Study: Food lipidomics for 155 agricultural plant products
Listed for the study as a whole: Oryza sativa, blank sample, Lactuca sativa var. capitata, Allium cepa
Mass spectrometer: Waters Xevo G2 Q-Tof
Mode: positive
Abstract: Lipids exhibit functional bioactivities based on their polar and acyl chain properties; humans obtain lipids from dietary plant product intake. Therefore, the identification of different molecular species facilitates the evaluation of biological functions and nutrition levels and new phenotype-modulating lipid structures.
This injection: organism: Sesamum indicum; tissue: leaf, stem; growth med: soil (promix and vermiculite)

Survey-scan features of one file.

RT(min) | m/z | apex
6.95 | 167.035 | 4.1e2
6.95 | 1424.990 | 3.9e2
6.95 | 1010.846 | 3.3e2
6.95 | 747.615 | 3.1e2
6.96 | 1060.831 | 7.4e2
6.96 | 899.733 | 5.9e2
6.96 | 759.581 | 5.6e2
6.96 | 551.433 | 5.2e2
6.96 | 128.107 | 4.9e2
6.96 | 877.700 | 3.7e2
6.96 | 114.092 | 3.2e2
6.96 | 893.540 | 1.1e3
6.96 | 553.437 | 8.8e2
6.96 | 708.644 | 7.2e2
6.96 | 1449.992 | 3.6e2
6.96 | 598.603 | 3.6e2
6.97 | 1449.972 | 7.4e2
6.97 | 757.560 | 5.5e2
6.97 | 665.619 | 4.9e2
6.97 | 886.742 | 1.6e3
6.97 | 873.533 | 8.2e2
6.97 | 409.380 | 6.3e2
6.97 | 847.288 | 6.0e2
6.97 | 848.295 | 5.2e2
6.97 | 1472.981 | 3.6e2
6.97 | 649.577 | 3.6e2
6.97 | 338.338 | 3.2e2
6.97 | 554.450 | 3.0e2
6.97 | 785.582 | 2.7e2
6.98 | 885.698 | 1.1e3
6.98 | 780.548 | 7.6e2
6.98 | 554.440 | 4.8e2
6.98 | 535.507 | 3.4e2
6.99 | 884.710 | 1.6e3
6.99 | 1061.830 | 1.0e3
6.99 | 724.695 | 6.1e2
6.99 | 190.960 | 4.8e2
6.99 | 684.620 | 2.9e2
7.00 | 537.436 | 1.3e3
7.00 | 553.442 | 7.6e2
7.00 | 666.625 | 6.0e2
7.00 | 648.593 | 5.3e2
7.01 | 620.603 | 7.7e2
7.01 | 649.591 | 6.0e2
7.01 | 650.602 | 4.9e2
7.02 | 633.592 | 1.6e3
7.02 | 724.715 | 9.8e2
7.02 | 1150.068 | 5.8e2
7.02 | 662.611 | 5.6e2
7.02 | 1079.754 | 5.3e2
7.02 | 606.575 | 4.9e2
7.02 | 578.541 | 4.4e2
7.02 | 958.745 | 3.6e2
7.02 | 129.104 | 3.5e2
7.04 | 606.587 | 7.1e2
7.04 | 722.672 | 6.9e2
7.04 | 723.666 | 6.4e2
7.04 | 759.595 | 2.9e2
7.06 | 591.612 | 1.4e3
7.06 | 662.599 | 1.1e3
7.06 | 663.612 | 5.5e2
7.06 | 872.722 | 4.6e2
7.06 | 690.489 | 4.4e2
7.06 | 784.561 | 4.1e2
7.06 | 895.542 | 3.7e2
7.06 | 443.366 | 3.2e2
7.06 | 865.685 | 3.1e2
7.07 | 620.593 | 1.2e3
7.07 | 596.485 | 7.4e2
7.07 | 581.563 | 6.2e2
7.07 | 872.695 | 5.6e2
7.07 | 864.717 | 4.3e2
7.07 | 899.711 | 4.0e2
7.07 | 183.145 | 2.8e2
7.10 | 658.620 | 3.6e2
7.12 | 457.351 | 8.5e2
7.12 | 698.588 | 8.3e2
7.12 | 716.528 | 5.5e2
7.12 | 398.389 | 4.8e2
7.14 | 205.122 | 1.7e3
7.14 | 1444.001 | 1.3e3
7.14 | 151.073 | 9.9e2
7.14 | 219.138 | 9.7e2
7.14 | 1416.989 | 7.0e2
7.14 | 789.594 | 6.1e2
7.14 | 231.213 | 4.3e2
7.14 | 149.133 | 4.3e2
7.14 | 695.465 | 3.1e2
7.14 | 123.117 | 3.0e2
7.14 | 782.694 | 3.0e2
7.14 | 608.601 | 3.0e2
7.14 | 910.736 | 2.8e2
7.16 | 601.500 | 1.2e3
7.16 | 808.686 | 8.2e2
7.16 | 765.616 | 7.2e2
7.16 | 1443.029 | 6.3e2
7.16 | 786.597 | 5.3e2
7.16 | 900.753 | 5.0e2
7.16 | 203.180 | 4.9e2
7.16 | 896.695 | 3.6e2
